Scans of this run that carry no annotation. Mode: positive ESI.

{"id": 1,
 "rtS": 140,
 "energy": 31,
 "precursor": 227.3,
 "mz": [100.1,209.2],
 "relInt": [44,999]}

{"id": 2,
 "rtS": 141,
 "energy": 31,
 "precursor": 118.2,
 "mz": [72.1],
 "relInt": [999]}

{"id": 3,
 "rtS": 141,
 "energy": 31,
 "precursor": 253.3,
 "mz": [225.3,226.3],
 "relInt": [999,106]}

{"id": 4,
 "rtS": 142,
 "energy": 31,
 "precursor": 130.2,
 "mz": [57.1,74.1,84.1,130.1],
 "relInt": [181,999,45,451]}

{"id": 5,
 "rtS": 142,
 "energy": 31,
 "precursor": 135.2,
 "mz": [89.1],
 "relInt": [999]}

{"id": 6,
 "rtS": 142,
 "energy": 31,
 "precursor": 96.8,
 "mz": [67.2,69.1,79.2],
 "relInt": [56,999,411]}

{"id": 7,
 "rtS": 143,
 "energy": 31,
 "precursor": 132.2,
 "mz": [86.1],
 "relInt": [999]}

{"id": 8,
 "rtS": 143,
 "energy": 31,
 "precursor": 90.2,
 "mz": [61.3,62.1,72.1,73.1],
 "relInt": [115,230,999,110]}

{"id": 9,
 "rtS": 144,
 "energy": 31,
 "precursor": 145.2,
 "mz": [85.1,86.2,103.2,127.1],
 "relInt": [999,60,51,484]}

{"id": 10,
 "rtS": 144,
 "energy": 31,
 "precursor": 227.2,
 "mz": [100.2,209.2,210.2],
 "relInt": [62,999,56]}

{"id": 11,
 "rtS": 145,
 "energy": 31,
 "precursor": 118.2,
 "mz": [72.1],
 "relInt": [999]}

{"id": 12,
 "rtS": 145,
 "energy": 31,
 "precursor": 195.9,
 "mz": [154.2,164.0,177.1,178.1],
 "relInt": [61,999,53,74]}

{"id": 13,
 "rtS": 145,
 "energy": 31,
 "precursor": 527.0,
 "mz": [423.5,475.2,483.9,490.1,508.3,515.0],
 "relInt": [65,71,72,56,60,999]}

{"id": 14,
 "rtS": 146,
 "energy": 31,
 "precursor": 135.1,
 "mz": [89.1],
 "relInt": [999]}

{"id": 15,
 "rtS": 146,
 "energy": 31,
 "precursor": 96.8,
 "mz": [55.2,69.2,79.1,80.8],
 "relInt": [229,917,999,44]}

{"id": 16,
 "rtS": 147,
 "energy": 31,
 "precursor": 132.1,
 "mz": [86.1],
 "relInt": [999]}

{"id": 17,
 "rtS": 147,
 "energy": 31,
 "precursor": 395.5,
 "mz": [153.1,156.2,175.8,195.0,225.3,275.0,310.2,314.6,315.3,332.2,350.1,351.2,358.0,361.8,362.6,371.4,376.2,377.3,386.5],
 "relInt": [78,120,47,65,686,153,51,60,85,110,999,181,50,73,46,70,76,72,278]}

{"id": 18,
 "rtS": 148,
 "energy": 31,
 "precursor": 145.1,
 "mz": [85.1,86.1,103.2,127.1],
 "relInt": [999,65,51,489]}

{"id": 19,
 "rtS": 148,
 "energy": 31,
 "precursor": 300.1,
 "mz": [283.1],
 "relInt": [999]}

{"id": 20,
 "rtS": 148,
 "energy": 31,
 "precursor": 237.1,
 "mz": [162.2],
 "relInt": [999]}

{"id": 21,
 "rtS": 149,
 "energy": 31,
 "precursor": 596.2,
 "mz": [394.9,403.9,452.5,460.4,461.0,487.8,488.5,493.0,501.9,502.9,525.9,542.5,583.3],
 "relInt": [43,70,239,652,489,401,212,129,999,71,251,48,46]}

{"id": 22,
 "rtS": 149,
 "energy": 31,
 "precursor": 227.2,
 "mz": [100.1,209.2],
 "relInt": [62,999]}

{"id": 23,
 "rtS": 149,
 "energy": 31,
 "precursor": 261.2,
 "mz": [86.1,132.1,198.2,243.1,244.1],
 "relInt": [269,999,53,66,289]}

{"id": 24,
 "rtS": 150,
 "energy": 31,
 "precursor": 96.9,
 "mz": [55.1,69.0,79.2,97.1],
 "relInt": [269,999,769,44]}

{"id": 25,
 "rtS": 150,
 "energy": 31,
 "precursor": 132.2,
 "mz": [86.1],
 "relInt": [999]}

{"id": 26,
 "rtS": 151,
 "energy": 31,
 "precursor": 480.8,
 "mz": [226.2,248.1,266.1,341.2,351.2,379.2,380.2,381.3,413.2,418.9,422.9,432.2,438.2,440.3,444.1,451.5,455.8,461.8,463.2,469.2],
 "relInt": [43,110,197,41,94,268,47,41,71,129,117,746,999,93,42,105,650,59,45,499]}

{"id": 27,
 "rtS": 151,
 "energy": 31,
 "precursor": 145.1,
 "mz": [85.1,86.1,103.2,127.1],
 "relInt": [999,66,47,477]}

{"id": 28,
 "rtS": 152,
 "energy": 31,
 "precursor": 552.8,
 "mz": [165.2,242.1,259.2,260.2,276.1,277.2,325.3,483.9,511.4,512.3,515.9,533.5,534.6,536.7,539.1,539.7,543.7,544.5],
 "relInt": [83,130,349,55,999,152,48,349,111,63,81,70,71,44,49,54,440,219]}

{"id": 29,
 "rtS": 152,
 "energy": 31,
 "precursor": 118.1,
 "mz": [72.1],
 "relInt": [999]}

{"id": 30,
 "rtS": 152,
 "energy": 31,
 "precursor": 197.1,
 "mz": [124.1,151.2,164.0,169.2,178.3,179.1],
 "relInt": [52,84,52,116,102,999]}

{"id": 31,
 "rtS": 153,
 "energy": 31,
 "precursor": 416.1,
 "mz": [343.1,399.0],
 "relInt": [44,999]}

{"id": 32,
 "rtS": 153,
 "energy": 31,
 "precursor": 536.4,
 "mz": [437.4,478.6,484.7,490.4,493.4,521.0,524.3],
 "relInt": [45,89,75,86,57,63,999]}

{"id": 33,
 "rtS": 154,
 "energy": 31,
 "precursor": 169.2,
 "mz": [150.2,151.1,152.1],
 "relInt": [58,999,180]}

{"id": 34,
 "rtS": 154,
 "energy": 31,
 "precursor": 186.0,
 "mz": [110.1,111.1,167.1,168.1,169.1],
 "relInt": [999,95,311,68,42]}

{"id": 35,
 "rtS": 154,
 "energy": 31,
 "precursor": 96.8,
 "mz": [69.2,79.2,97.1],
 "relInt": [999,632,592]}

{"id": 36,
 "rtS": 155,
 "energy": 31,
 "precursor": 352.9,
 "mz": [122.3,162.1,202.3,204.0,214.0,215.0,216.1,217.2,232.1,233.1,294.2,295.0,307.2,308.2,310.6,311.2,312.2,325.3,333.3,334.2,335.2],
 "relInt": [57,81,77,61,210,178,185,44,40,44,410,64,49,81,145,999,102,70,61,109,184]}

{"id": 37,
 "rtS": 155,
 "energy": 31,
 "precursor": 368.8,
 "mz": [110.1,179.0,185.1,200.8,240.3,242.2,267.0,272.6,295.2,296.3,297.8,298.4,310.1,322.4,324.1,325.2,327.3,338.1,339.3,340.5,341.3,345.7,350.3,351.2,352.3,353.2,360.3,361.2],
 "relInt": [74,67,999,105,69,69,90,71,70,77,103,115,119,139,77,83,64,205,280,118,147,89,232,180,191,189,135,116]}

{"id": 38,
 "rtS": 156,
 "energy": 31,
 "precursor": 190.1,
 "mz": [144.1,172.0,173.0,190.0],
 "relInt": [68,999,100,234]}

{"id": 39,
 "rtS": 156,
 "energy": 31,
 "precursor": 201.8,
 "mz": [111.1,129.1,141.1,142.1,143.1,144.2,155.1,156.1,157.0,159.1,160.1,169.1,173.1,174.2,183.0,184.1,185.1],
 "relInt": [47,129,61,138,999,48,53,151,84,644,115,54,76,75,339,419,122]}

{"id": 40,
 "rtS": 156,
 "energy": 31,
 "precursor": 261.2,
 "mz": [86.1,132.1,198.2,243.1,244.1],
 "relInt": [235,999,52,67,287]}

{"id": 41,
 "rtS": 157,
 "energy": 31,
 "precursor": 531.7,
 "mz": [430.4,479.9,485.9,488.6,490.3,519.6],
 "relInt": [57,92,42,60,54,999]}

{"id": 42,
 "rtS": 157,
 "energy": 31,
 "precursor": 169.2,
 "mz": [150.2,151.2],
 "relInt": [169,999]}

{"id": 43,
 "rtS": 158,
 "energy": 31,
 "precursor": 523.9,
 "mz": [341.2,377.3,418.9,438.2,440.3,460.0,462.4,463.3,465.8,469.3,471.1,474.8,475.4,480.9,483.0,483.6,490.2,491.3,492.9,498.8,506.2,507.1,508.3,511.8,512.5,517.7],
 "relInt": [53,129,305,180,83,253,79,44,43,999,103,45,278,344,46,66,340,74,911,355,94,66,94,617,104,46]}

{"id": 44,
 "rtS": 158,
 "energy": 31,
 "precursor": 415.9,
 "mz": [223.3,327.0,329.2,330.3,331.3,338.3,340.1,343.4,344.3,354.2,355.0,356.0,357.1,366.0,369.3,370.4,371.4,384.3,387.1,388.4,393.1,397.2,398.2,399.2,400.3,405.7,406.5,407.4],
 "relInt": [65,75,73,69,72,149,123,116,76,72,126,911,337,70,90,117,86,74,112,79,75,594,996,999,120,105,251,81]}

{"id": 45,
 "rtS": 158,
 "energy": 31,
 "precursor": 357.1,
 "mz": [340.1],
 "relInt": [999]}

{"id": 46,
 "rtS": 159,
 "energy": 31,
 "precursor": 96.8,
 "mz": [55.1,67.8,69.2,79.2,97.1],
 "relInt": [455,62,644,999,284]}

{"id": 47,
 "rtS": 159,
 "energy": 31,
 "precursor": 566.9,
 "mz": [177.1,205.2,333.2,511.5,515.9,558.1],
 "relInt": [56,77,78,999,238,99]}

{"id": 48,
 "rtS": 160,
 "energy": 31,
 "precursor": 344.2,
 "mz": [327.2],
 "relInt": [999]}

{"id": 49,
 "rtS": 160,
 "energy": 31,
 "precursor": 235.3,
 "mz": [86.1],
 "relInt": [999]}

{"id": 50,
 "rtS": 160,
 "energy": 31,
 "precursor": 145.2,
 "mz": [85.1,86.1,103.1,127.1],
 "relInt": [999,62,48,455]}

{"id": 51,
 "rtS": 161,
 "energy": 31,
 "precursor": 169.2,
 "mz": [150.2,151.1],
 "relInt": [334,999]}

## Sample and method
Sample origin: Rattus norvegicus
Mass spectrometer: Thermo Q Exactive Orbitrap
Sample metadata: method: positive mode, reversed phase C18-PFP; material: brain tissue; chromatography: Reversed phase; ACE Excel 2 C18-PFP (100 x 2.1mm, 2um)
Data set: Cocaine administration and withdrawal
